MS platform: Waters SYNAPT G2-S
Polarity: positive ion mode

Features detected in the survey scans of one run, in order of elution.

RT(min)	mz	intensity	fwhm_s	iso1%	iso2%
12.98	221.148	3.9e2	13	-	-
12.98	180.108	3.4e2	22	-	-
12.98	649.355	3.1e2	8	-	-
12.98	176.113	2.9e2	16	-	-
12.98	359.244	2.7e2	18	-	-
12.98	245.113	2.6e2	26	-	-
12.98	260.158	2.4e2	19	-	-
12.98	164.095	2.4e2	17	-	-
13.02	81.037	4.6e2	103	-	-
13.02	154.091	4.3e2	102	-	-
13.02	413.295	4.2e2	9	-	-
13.02	72.930	4.0e2	55	-	-
13.02	664.481	3.9e2	41	-	-
13.02	102.947	3.9e2	70	-	-
13.02	327.229	3.7e2	22	-	-
13.02	139.080	3.6e2	20	-	-
13.02	112.088	3.6e2	29	-	-
13.02	220.116	3.1e2	82	-	-
13.02	229.136	3.0e2	34	-	-
13.05	305.245	4.7e2	24	-	-
13.05	166.129	4.2e2	125	-	-
13.05	166.111	3.9e2	31	-	-
13.05	153.070	3.8e2	17	-	-
13.05	702.521	3.8e2	64	-	-
13.05	427.286	3.3e2	35	-	-
13.05	457.249	3.0e2	13	-	-
13.05	693.555	2.8e2	16	-	-
13.05	281.098	2.8e2	22	-	-
13.05	113.084	2.8e2	26	-	-
13.05	592.141	2.6e2	27	-	-
13.05	158.088	1.6e2	13	-	-
13.11	125.085	4.3e2	30	-	-
13.11	273.167	3.9e2	40	-	-
13.11	677.499	3.1e2	22	-	-
13.11	100.503	3.0e2	92	-	-
13.11	746.560	2.7e2	11	-	-
13.11	255.134	1.7e2	11	-	-
13.14	108.061	2.9e2	23	-	-
13.14	114.084	2.7e2	39	-	-
13.14	117.953	2.6e2	71	-	-
13.14	213.107	2.2e2	25	-	-
13.17	499.348	3.6e2	37	-	-
13.17	208.115	3.5e2	63	-	-
13.17	156.128	3.1e2	29	-	-
13.17	119.053	2.9e2	40	-	-
13.17	241.880	2.8e2	13	-	-
13.17	253.114	2.5e2	25	-	-
13.17	476.180	2.4e2	29	-	-
13.17	460.203	2.3e2	23	-	-
13.17	526.447	2.2e2	15	-	-
13.17	101.950	1.7e2	17	-	-
13.21	233.150	4.0e2	13	-	-
13.21	295.202	2.8e2	34	-	-
13.21	141.109	2.3e2	17	-	-
13.24	205.116	4.2e2	68	-	-
13.24	338.345	3.4e2	21	-	-
13.24	145.948	3.3e2	21	-	-
13.24	152.096	3.3e2	29	-	-
13.24	565.530	2.5e2	15	-	-
13.24	505.331	2.0e2	17	-	-
13.27	135.073	4.5e2	91	-	-
13.27	191.087	3.8e2	44	-	-
13.27	557.305	3.2e2	13	-	-
13.27	522.607	2.7e2	19	-	-
13.27	519.346	2.4e2	9	-	-
13.27	182.134	2.2e2	11	-	-
13.33	483.377	4.1e2	19	-	-
13.33	227.100	3.9e2	36	-	-
13.36	135.085	4.4e2	92	-	-
13.36	665.033	3.6e2	54	-	-
13.36	613.075	3.4e2	57	-	-
13.36	94.058	3.4e2	48	-	-
13.36	181.121	3.2e2	19	-	-
13.36	685.490	2.8e2	17	-	-
13.36	748.581	2.5e2	15	-	-
13.36	520.354	2.0e2	23	-	-
13.36	152.087	1.9e2	15	-	-
13.39	733.573	3.3e2	25	-	-
13.39	205.103	3.1e2	27	-	-
13.39	191.111	3.1e2	11	-	-
13.39	194.099	2.8e2	19	-	-
13.39	111.049	2.5e2	25	-	-
13.43	101.957	4.0e2	74	-	-
13.43	177.071	3.5e2	30	-	-
13.43	591.234	3.3e2	19	-	-
13.43	192.084	2.8e2	65	-	-
13.43	117.063	1.9e2	25	-	-
13.43	507.273	1.7e2	17	-	-
13.46	747.590	4.3e2	25	-	-
13.46	146.974	4.0e2	110	-	-
13.46	427.311	3.8e2	72	-	-
13.46	230.245	3.6e2	31	-	-
13.46	701.436	3.0e2	21	-	-
13.46	93.037	2.9e2	67	-	-
13.46	183.156	2.1e2	17	-	-
13.52	249.181	4.6e2	23	-	-
13.52	195.156	4.2e2	38	-	-
13.52	183.108	4.2e2	51	-	-
13.52	222.132	4.2e2	30	-	-
13.52	123.049	4.1e2	42	-	-
13.52	176.113	4.1e2	32	-	-
13.52	200.089	4.0e2	76	-	-
13.52	126.060	4.0e2	57	-	-
13.52	214.105	3.8e2	75	-	-
13.52	140.989	3.7e2	84	-	-
13.52	84.049	3.7e2	11	-	-
13.52	178.128	3.7e2	59	-	-
13.52	599.459	3.6e2	23	-	-
13.52	99.084	3.4e2	30	-	-
13.52	168.108	3.3e2	44	-	-
13.52	262.177	3.3e2	15	-	-
13.52	96.049	2.7e2	29	-	-
13.52	272.162	2.6e2	15	-	-
13.52	669.517	2.6e2	13	-	-
13.52	84.074	2.5e2	13	-	-
13.52	127.973	2.2e2	25	-	-
13.52	140.982	2.0e2	13	-	-
13.52	686.534	2.0e2	13	-	-
13.55	165.072	4.6e2	83	-	-
13.55	215.122	4.6e2	38	-	-
13.55	230.137	4.5e2	36	-	-
13.55	125.083	4.4e2	66	-	-
13.55	203.125	4.0e2	36	-	-
13.55	139.117	3.7e2	29	-	-
13.55	270.145	3.7e2	47	-	-
13.55	414.275	3.4e2	29	-	-
13.55	205.140	3.3e2	49	-	-
13.55	72.074	2.7e2	31	-	-
13.55	151.080	2.3e2	21	-	-
13.55	156.128	2.2e2	23	-	-
13.55	275.163	2.2e2	25	-	-
13.58	663.449	3.7e2	19	-	-
13.58	490.226	2.5e2	34	-	-
13.58	745.626	2.2e2	25	-	-
13.58	199.175	1.9e2	15	-	-
13.62	152.095	3.2e2	8	-	-
13.62	137.087	3.2e2	38	-	-
13.62	127.099	3.1e2	56	-	-
13.62	108.061	2.5e2	23	-	-
13.62	199.095	2.5e2	13	-	-
13.62	467.382	2.3e2	23	-	-
13.62	397.300	2.2e2	25	-	-
13.62	149.088	2.1e2	11	-	-
13.65	326.216	4.0e2	45	-	-
13.65	717.534	3.9e2	38	-	-
13.65	593.359	3.7e2	42	-	-
13.65	233.074	3.6e2	27	-	-
13.65	284.237	3.1e2	76	-	-
13.65	261.182	2.4e2	13	-	-
13.65	293.110	2.0e2	17	-	-
13.68	150.080	4.6e2	36	-	-
13.68	575.119	4.6e2	64	-	-
13.68	241.116	4.1e2	88	-	-
13.68	425.334	4.0e2	61	-	-
13.68	435.206	3.9e2	43	-	-
13.68	247.164	3.8e2	36	-	-
13.68	127.080	3.7e2	42	-	-
13.68	733.588	3.6e2	17	-	-
13.68	274.177	3.6e2	17	-	-
13.68	164.095	3.6e2	15	-	-
13.68	384.271	3.0e2	11	-	-
13.68	257.148	3.0e2	40	-	-
13.68	704.575	2.9e2	15	-	-
13.68	690.561	2.5e2	17	-	-
13.68	591.237	2.4e2	27	-	-
13.74	789.637	4.4e2	17	-	-
13.74	788.635	4.2e2	34	-	-
13.74	205.141	4.2e2	21	-	-
13.74	82.058	3.7e2	36	-	-
13.74	180.108	3.5e2	41	-	-
13.74	136.068	3.4e2	51	-	-
13.74	548.441	3.3e2	25	-	-
13.74	338.342	3.1e2	13	-	-
13.74	322.181	2.4e2	11	-	-
13.77	932.802	4.2e2	57	-	-
13.77	451.311	4.0e2	19	-	-
13.77	703.569	3.8e2	42	-	-
13.77	597.102	2.8e2	29	-	-
13.77	678.504	2.6e2	36	-	-
13.77	661.487	2.4e2	15	-	-
13.77	751.505	2.3e2	17	-	-
13.77	90.500	2.2e2	33	-	-
13.80	658.494	4.5e2	57	-	-
13.80	162.072	4.0e2	55	-	-
13.80	228.120	3.9e2	38	-	-
13.80	722.569	3.5e2	23	-	-
13.80	205.119	3.4e2	21	-	-
13.80	381.184	2.8e2	21	-	-
13.80	283.263	2.7e2	44	-	-
13.80	467.388	2.6e2	15	-	-
13.80	707.528	2.3e2	21	-	-
13.80	145.948	2.2e2	29	-	-
13.80	152.092	2.1e2	8	-	-
13.84	747.580	4.7e2	65	-	-
13.84	689.558	4.2e2	31	-	-
13.84	663.470	4.0e2	11	-	-
13.84	670.584	3.8e2	55	-	-
13.84	751.598	3.8e2	53	-	-
13.84	905.759	3.5e2	23	-	-
13.84	140.985	3.4e2	17	-	-
